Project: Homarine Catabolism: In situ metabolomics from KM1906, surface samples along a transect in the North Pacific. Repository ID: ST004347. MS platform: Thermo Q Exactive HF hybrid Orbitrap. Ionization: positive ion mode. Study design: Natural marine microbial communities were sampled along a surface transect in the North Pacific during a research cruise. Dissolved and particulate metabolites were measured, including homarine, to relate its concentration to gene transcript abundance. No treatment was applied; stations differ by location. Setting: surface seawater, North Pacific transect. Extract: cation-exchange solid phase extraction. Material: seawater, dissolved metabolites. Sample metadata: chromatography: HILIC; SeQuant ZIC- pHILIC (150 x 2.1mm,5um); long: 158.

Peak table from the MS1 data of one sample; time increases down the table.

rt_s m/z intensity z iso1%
707 150.014 3.7e4 - -
707 140.037 2.1e4 - -
707 212.033 1.8e4 - -
708 153.127 1.7e4 - -
708 498.796 1.6e4 - -
708 72.045 1.5e4 - -
709 125.038 2.7e4 - -
710 338.870 4.8e4 - -
710 360.150 2.8e4 - -
710 172.097 1.8e4 - -
710 220.933 1.6e4 - -
711 120.003 2.0e4 - -
711 76.040 6.9e4 - -
712 413.872 1.9e4 - -
712 396.395 1.7e4 - -
712 230.085 1.6e4 - -
713 300.977 2.9e4 - -
713 460.855 1.9e4 - -
713 111.039 1.5e4 - -
713 215.961 1.5e4 - -
714 360.852 2.2e4 - -
714 437.127 1.6e4 - -
714 547.916 1.6e4 - -
715 353.905 4.2e4 - -
715 322.867 2.2e4 - -
715 480.862 1.8e4 - -
715 476.891 1.8e4 - -
715 261.952 1.6e4 - -
716 299.943 2.6e4 - -
716 111.117 1.6e4 - -
717 130.050 1.9e4 - -
717 378.905 1.8e4 - -
718 381.298 1.7e4 - -
719 378.862 5.4e4 - -
720 148.060 7.1e4 - -
724 401.887 4.6e4 - -
724 285.119 1.8e4 - -
724 253.946 1.8e4 - -
724 139.075 1.5e4 - -
725 356.280 1.5e4 - -
726 382.877 4.9e4 - -
726 176.103 4.7e4 - -
726 316.955 3.3e4 - -
726 380.858 2.3e4 - -
726 84.045 1.9e4 - -
726 340.866 1.5e4 - -
727 556.843 2.8e4 - -
727 268.893 2.7e4 - -
727 574.853 1.7e4 - -
728 275.928 5.6e4 - -
728 315.921 4.5e4 - -
728 279.903 4.4e4 - -
728 159.076 3.0e4 - -
728 479.864 2.9e4 - -
728 294.877 2.1e4 - -
728 452.881 1.7e4 - -
728 329.280 1.6e4 - -
728 219.097 1.6e4 - -
728 353.936 1.5e4 - -
728 185.117 1.5e4 - -
728 301.884 1.5e4 - -
728 240.918 6.9e4 - -
728 203.956 5.8e4 - -
728 198.085 4.1e4 - -
728 375.887 3.1e4 - -
728 358.877 2.7e4 - -
728 422.869 2.3e4 - -
728 129.957 1.8e4 - -
728 183.975 1.8e4 - -
728 239.970 1.7e4 - -
729 204.931 1.7e4 - -
729 374.853 1.7e4 - -
730 126.053 1.8e4 - -
730 431.883 1.6e4 - -
730 116.053 1.5e4 - -
732 274.894 2.8e4 - -
733 168.946 7.6e4 - -
733 202.922 7.2e4 - -
734 399.891 5.6e4 - -
734 134.045 3.7e4 - -
734 304.900 2.0e4 - -
734 113.060 1.8e4 - -
734 142.948 1.7e4 - -
734 460.854 1.5e4 - -
735 234.918 5.9e4 - -
735 314.886 2.0e4 - -
735 178.009 1.8e4 - -
735 115.087 1.5e4 - -
736 96.056 6.5e4 - -
736 85.051 5.3e4 - -
736 120.056 5.2e4 - -
736 137.057 3.7e4 - -
736 97.051 3.1e4 - -
736 107.061 2.9e4 - -
736 106.066 2.7e4 - -
736 70.041 2.1e4 - -
736 136.062 2.0e4 - -
736 198.185 1.9e4 - -
736 159.022 1.9e4 - -
736 120.081 1.8e4 - -
736 135.067 1.6e4 - -
737 144.081 2.1e4 - -
738 141.113 4.8e4 - -
738 274.910 2.2e4 - -
738 186.944 2.0e4 - -
738 100.040 1.8e4 - -
738 164.107 1.6e4 - -
739 277.098 2.9e4 - -
739 206.102 1.8e4 - -
739 457.879 1.8e4 - -
739 288.290 1.7e4 - -
739 252.046 1.6e4 - -
740 268.250 3.5e4 - -
740 106.972 2.0e4 - -
740 130.065 1.7e4 - -
741 77.039 2.8e4 - -
741 358.201 1.9e4 - -
741 106.053 1.6e4 - -
741 212.936 1.5e4 - -
742 117.103 1.9e4 - -
742 234.134 1.9e4 - -
742 125.082 1.9e4 - -
742 179.010 1.6e4 - -
742 334.090 1.6e4 - -
742 73.040 1.5e4 - -
743 75.094 2.0e4 - -
743 124.041 1.7e4 - -
743 116.082 1.6e4 - -
743 84.081 1.6e4 - -
744 113.046 2.2e4 - -
744 158.118 1.5e4 - -
744 77.039 2.8e4 - -
744 629.093 2.6e4 - -
744 95.019 1.8e4 - -
744 340.348 1.7e4 - -
744 174.113 1.7e4 - -
744 121.076 1.6e4 - -
744 97.017 1.5e4 - -
745 434.137 8.3e4 - -
745 545.111 3.6e4 - -
745 477.105 2.6e4 - -
745 109.065 1.8e4 - -
745 417.126 1.7e4 - -
745 450.169 1.7e4 - -
745 89.060 1.6e4 - -
746 375.139 5.0e4 - -
746 398.124 3.9e4 - -
746 495.116 2.5e4 - -
746 815.284 2.5e4 - -
746 110.060 2.2e4 - -
746 455.085 2.0e4 - -
746 238.108 1.8e4 - -
746 138.091 1.7e4 - -
746 248.164 1.5e4 - -
747 433.103 5.7e4 - -
747 400.222 5.1e4 - -
747 726.347 4.7e4 - -
747 89.042 3.3e4 - -
747 460.125 3.0e4 - -
747 418.159 2.6e4 - -
747 455.123 2.4e4 - -
747 189.060 2.1e4 - -
747 435.105 1.9e4 - -
747 127.087 1.7e4 - -
748 337.153 4.3e4 - -
748 649.108 2.7e4 - -
748 537.145 2.7e4 - -
748 374.137 2.2e4 - -
748 102.046 1.7e4 - -
748 178.123 1.5e4 - -
748 255.116 1.5e4 - -
749 588.234 6.3e4 - -
749 730.299 5.4e4 - -
749 755.044 2.0e4 - -
749 315.301 1.9e4 - -
749 725.344 1.7e4 - -
749 246.099 1.7e4 - -
749 284.295 1.5e4 - -
750 374.195 5.3e4 - -
750 515.163 5.0e4 - -
750 520.176 3.0e4 - -
750 462.124 2.9e4 - -
750 392.116 2.4e4 - -
750 108.045 1.6e4 - -
750 113.060 1.5e4 - -
750 182.997 1.5e4 - -
751 543.162 6.3e4 - -
751 264.007 3.4e4 - -
751 161.128 2.1e4 - -
751 90.055 1.8e4 - -
751 481.120 1.7e4 - -
752 243.059 5.5e4 - -
752 202.032 3.4e4 - -
752 260.055 3.1e4 - -
752 226.047 2.4e4 - -
752 129.091 1.9e4 - -
752 370.184 1.9e4 - -
752 329.280 1.7e4 - -
753 242.025 2.3e4 - -
753 204.979 1.7e4 - -
